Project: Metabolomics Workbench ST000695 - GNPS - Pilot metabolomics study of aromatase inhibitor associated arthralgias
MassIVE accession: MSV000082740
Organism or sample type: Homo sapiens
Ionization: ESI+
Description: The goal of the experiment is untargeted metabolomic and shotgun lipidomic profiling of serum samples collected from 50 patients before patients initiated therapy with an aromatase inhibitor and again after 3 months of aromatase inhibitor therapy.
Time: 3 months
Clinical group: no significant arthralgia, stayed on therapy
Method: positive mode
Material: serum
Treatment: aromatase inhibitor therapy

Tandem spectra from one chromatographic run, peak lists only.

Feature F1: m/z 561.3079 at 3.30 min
big peaks (25-100%): 217.0167,561.3044
mid-size peaks (5-25%): 367.2654,367.2828,501.2655,519.2880
small peaks (0-5%): 235.0190

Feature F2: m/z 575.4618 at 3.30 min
big peaks (25-100%): 575.4583
mid-size peaks (5-25%): 517.2429,539.4551,557.4554,558.4680
small peaks (0-5%): 291.2881,293.2412,381.2588,419.3467,455.3680,511.4416

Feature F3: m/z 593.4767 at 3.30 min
big peaks (25-100%): 593.4731
mid-size peaks (5-25%): 195.0380,279.2289,307.1055,363.1707,419.2314,540.4452,558.4479,558.4665,576.4637
small peaks (0-5%): 175.1500,195.0313,251.0484,280.2287,308.2692,339.2605,399.2403,419.2514,431.3413,475.2802,475.3025,533.2385,551.2323,575.5308

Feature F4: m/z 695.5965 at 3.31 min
big peaks (25-100%): 351.3074,695.5975
mid-size peaks (5-25%): 59.0613,350.1930,411.0197,635.4576
small peaks (0-5%): 217.0073,217.0219,350.3006,411.0417

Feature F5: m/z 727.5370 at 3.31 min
big peaks (25-100%): 667.5162
mid-size peaks (5-25%): 309.2076,323.2277,327.2135,341.2358,383.2501,443.2659,607.4914,727.5379
small peaks (0-5%): 401.2607

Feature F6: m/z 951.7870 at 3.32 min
big peaks (25-100%): 667.5143
mid-size peaks (5-25%): 309.2125,323.2234,607.4939,685.5215,891.7549,951.7782
small peaks (0-5%): 891.7791

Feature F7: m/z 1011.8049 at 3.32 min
big peaks (25-100%): 667.5115,1011.8094
mid-size peaks (5-25%): 653.5142,685.5189,727.5350
small peaks (0-5%): 327.2244,635.4873,667.4667,951.7601,951.7919,994.7524

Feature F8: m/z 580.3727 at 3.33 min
big peaks (25-100%): 195.0351
mid-size peaks (5-25%): 116.9652,219.1722,219.1832,562.4840,580.3801
small peaks (0-5%): 116.9862,134.9787,184.0727,393.3555,415.3332,509.4279,562.5024

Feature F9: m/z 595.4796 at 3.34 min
big peaks (25-100%): 401.1904,406.3747,560.4753,578.4801
mid-size peaks (5-25%): 279.2303,419.3942,420.3924,457.9993,478.3941,524.4544,535.2159,542.4624,559.4643,577.4792,595.4709
small peaks (0-5%): 195.0314,280.2422,289.0701,292.2334,293.2542,294.2540,297.2470,310.9645,336.2904,404.3577,405.3572,426.3522,435.3543,436.3407,447.3488,450.3621,506.4523,535.2936,542.4898,559.3588,559.4906

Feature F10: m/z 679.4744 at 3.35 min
big peaks (25-100%): 679.4749
mid-size peaks (5-25%): 100.1118,184.0737
small peaks (0-5%): 335.2262,517.2573

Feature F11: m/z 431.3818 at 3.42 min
big peaks (25-100%): 195.0355,237.0838,431.3854
mid-size peaks (5-25%): 116.9696,163.1481,228.1933,244.1901
small peaks (0-5%): 59.0630,134.9827,161.0373,175.1466,181.1595,197.1289,198.1872,211.1699,217.0167,227.1655,244.2488,272.2258,375.1159,413.3370,414.2806,414.3081

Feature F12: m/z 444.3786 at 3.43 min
big peaks (25-100%): 59.0630,444.3772
mid-size peaks (5-25%): 310.2086,324.2291,342.2318,384.2529,427.3090
small peaks (0-5%): 315.1841,323.2317,328.2301,341.2401,342.2438,347.3188,384.2326,399.2567,402.2643,409.3659,427.2331

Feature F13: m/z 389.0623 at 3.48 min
big peaks (25-100%): 116.9681,195.0357
mid-size peaks (5-25%): 371.0529,389.0656
small peaks (0-5%): 134.9784,152.9887,329.0074

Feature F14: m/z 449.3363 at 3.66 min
big peaks (25-100%): 59.0628,449.3347
mid-size peaks (5-25%): 116.9687,195.0374,279.2274,280.9577,324.6815,431.3868,432.3318
small peaks (0-5%): 83.0494,85.1050,153.1260,197.1604,207.0947,254.9951,314.2850,414.3546,431.0307,431.1392,431.3033,432.3064,432.3694

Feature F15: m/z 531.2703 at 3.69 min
big peaks (25-100%): 119.0857,531.2747
mid-size peaks (5-25%): 133.0646,235.1459,261.1131,263.1318,351.2553,351.2818,390.9722
small peaks (0-5%): 55.0557,135.0808,195.0405,243.0994,262.2409,315.0564,397.1863,397.1990,397.2159,401.4774,411.2913,429.2867

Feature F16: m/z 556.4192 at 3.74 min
big peaks (25-100%): 177.0898,556.4266
mid-size peaks (5-25%): 133.0624,371.2008,371.2223,373.0928,521.4207
small peaks (0-5%): 87.0519,116.9658,133.0917,195.0318,225.0548,357.0670,371.2402,405.2126,495.2276,539.2549,539.2751

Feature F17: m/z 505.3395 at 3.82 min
big peaks (25-100%): 505.3342
mid-size peaks (5-25%): 59.0622,195.0341,429.3778
small peaks (0-5%): 133.0842

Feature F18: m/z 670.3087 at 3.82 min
big peaks (25-100%): 597.2124,653.2770
mid-size peaks (5-25%): 541.1594,653.3599

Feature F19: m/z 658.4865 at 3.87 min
big peaks (25-100%): 658.4883
mid-size peaks (5-25%): 177.0914
small peaks (0-5%): 89.0600,133.0619,133.0925,221.1156,265.1659,459.2611,459.2854,598.4287,641.3754,641.4526,656.2005

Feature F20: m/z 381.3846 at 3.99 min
big peaks (25-100%): 172.9424,195.0368,195.1204,319.2998,381.3872
mid-size peaks (5-25%): 59.0662,123.1157,158.9236,173.1143,196.1242,200.9754,214.9612,218.9792,219.0063,232.9788,245.1111,258.9926,260.9550,261.0233,278.9646,278.9864,303.9713,336.3254,364.2650,364.3081
small peaks (0-5%): 88.0748,294.9947

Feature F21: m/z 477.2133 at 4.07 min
big peaks (25-100%): 229.0008,435.1704,477.2110
mid-size peaks (5-25%): 117.0099,147.0239,165.0300,183.0395,195.0347,379.1103,417.1484
small peaks (0-5%): 59.0650,183.0576,313.8572,417.1667

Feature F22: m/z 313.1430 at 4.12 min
big peaks (25-100%): 91.0553,149.0224,205.0842,313.1423
mid-size peaks (5-25%): 118.0905,119.0918,296.1947,296.2130
small peaks (0-5%): 55.0562,59.0614,65.0453,98.9832,121.0347,149.0438

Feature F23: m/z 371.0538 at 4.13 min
big peaks (25-100%): 59.0629,195.0352,311.0076,371.0518
mid-size peaks (5-25%): 116.9653,266.9924,292.9997,312.3283,326.3404,329.0027,329.0216,353.0373,354.2475
small peaks (0-5%): 101.0580,101.0651,116.9790,127.0769,232.9843,250.9937,268.2627

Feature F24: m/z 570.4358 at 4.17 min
big peaks (25-100%): 177.0907,570.4366
mid-size peaks (5-25%): 371.2085,489.4630,553.4772
small peaks (0-5%): 133.0648,255.2341,281.2489,499.4453,517.4635,535.4739

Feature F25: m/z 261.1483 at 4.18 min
big peaks (25-100%): 98.9761,99.9803,158.9992,160.0387
mid-size peaks (5-25%): 116.9853,140.0034,141.0075,141.0368,159.9091,159.9994

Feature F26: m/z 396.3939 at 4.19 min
big peaks (25-100%): 59.0625,149.0218,379.2215,396.3933
mid-size peaks (5-25%): 57.0729,71.0877,113.1354,195.0367,261.1458
small peaks (0-5%): 101.0565,101.0638,249.0744

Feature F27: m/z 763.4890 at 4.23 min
big peaks (25-100%): 219.1733,220.1763,763.4886
mid-size peaks (5-25%): 221.1764
small peaks (0-5%): 179.1067,220.2054,221.1891,224.8512,690.4041,745.4565,746.4268,746.4602,746.5128

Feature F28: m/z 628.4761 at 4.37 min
big peaks (25-100%): 177.0910,628.4782
mid-size peaks (5-25%): 355.0721,371.1019,415.2393,611.4296
small peaks (0-5%): 73.0483,119.0833,133.0658,149.0468,223.0610,241.0824,266.9981,281.0539,285.0019,297.0814,331.3004,341.0160,429.0842,439.3589,445.1073,445.1318,568.2905,593.1573,611.4664

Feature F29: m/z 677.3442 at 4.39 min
big peaks (25-100%): 677.3405
mid-size peaks (5-25%): 59.0629
small peaks (0-5%): 338.3388,339.3481,617.4444

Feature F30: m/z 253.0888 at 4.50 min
big peaks (25-100%): 59.0629,116.9677,195.0361
mid-size peaks (5-25%): 134.9774,253.0875
small peaks (0-5%): 88.9372,152.9885

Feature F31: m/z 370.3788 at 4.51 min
big peaks (25-100%): 59.0634,325.3288,353.3414,370.3804
mid-size peaks (5-25%): 311.1190,312.3260,317.2083,324.3266,352.2420,353.2501,353.2691,353.2986
small peaks (0-5%): 123.1227,150.0286,310.1675,335.2534

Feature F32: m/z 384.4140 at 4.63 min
big peaks (25-100%): 117.0928,288.9314,343.3543,367.2619,367.2835,367.3697
mid-size peaks (5-25%): 247.2383

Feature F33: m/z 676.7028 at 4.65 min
big peaks (25-100%): 338.3409,339.3445
mid-size peaks (5-25%): 304.3060,321.3118,322.3195
small peaks (0-5%): 303.3099,337.2719

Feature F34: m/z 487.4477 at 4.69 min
big peaks (25-100%): 59.0635,427.2439,487.4440
mid-size peaks (5-25%): 195.0377,339.0409,426.9997,427.0201,431.1348,445.0283,457.0095,470.1545
small peaks (0-5%): 452.4635

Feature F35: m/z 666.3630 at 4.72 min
big peaks (25-100%): 621.3088,666.3668
mid-size peaks (5-25%): 509.1846
small peaks (0-5%): 335.1777,433.1556,565.2324,565.2505,649.3104

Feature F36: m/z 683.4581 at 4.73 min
big peaks (25-100%): 683.4564
mid-size peaks (5-25%): 622.3009,623.2996
small peaks (0-5%): 59.0633,195.0428,511.1931,567.2660,622.3298,623.3256,638.3204

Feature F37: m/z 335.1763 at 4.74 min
big peaks (25-100%): 271.2051,335.1802
mid-size peaks (5-25%): 98.9761,213.1591,215.1435,256.9796,279.1246
small peaks (0-5%): 57.0699,59.0634,300.2181

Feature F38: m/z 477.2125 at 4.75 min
big peaks (25-100%): 279.1151,335.1778,361.0959,417.1590
mid-size peaks (5-25%): 215.1431,223.0530,271.2071,305.0337
small peaks (0-5%): 147.1171,159.0835,193.0393,213.1647,241.0624,415.8291

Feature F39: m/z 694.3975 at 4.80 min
big peaks (25-100%): 621.3033,694.3893
mid-size peaks (5-25%): 74.0985,509.1767,579.5294
small peaks (0-5%): 335.1743,335.1915,344.9510,509.1946,565.2249,565.2551,682.7828

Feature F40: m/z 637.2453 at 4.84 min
big peaks (25-100%): 565.2476,621.3114
mid-size peaks (5-25%): 509.1840
small peaks (0-5%): 509.2014,581.2389,619.3008
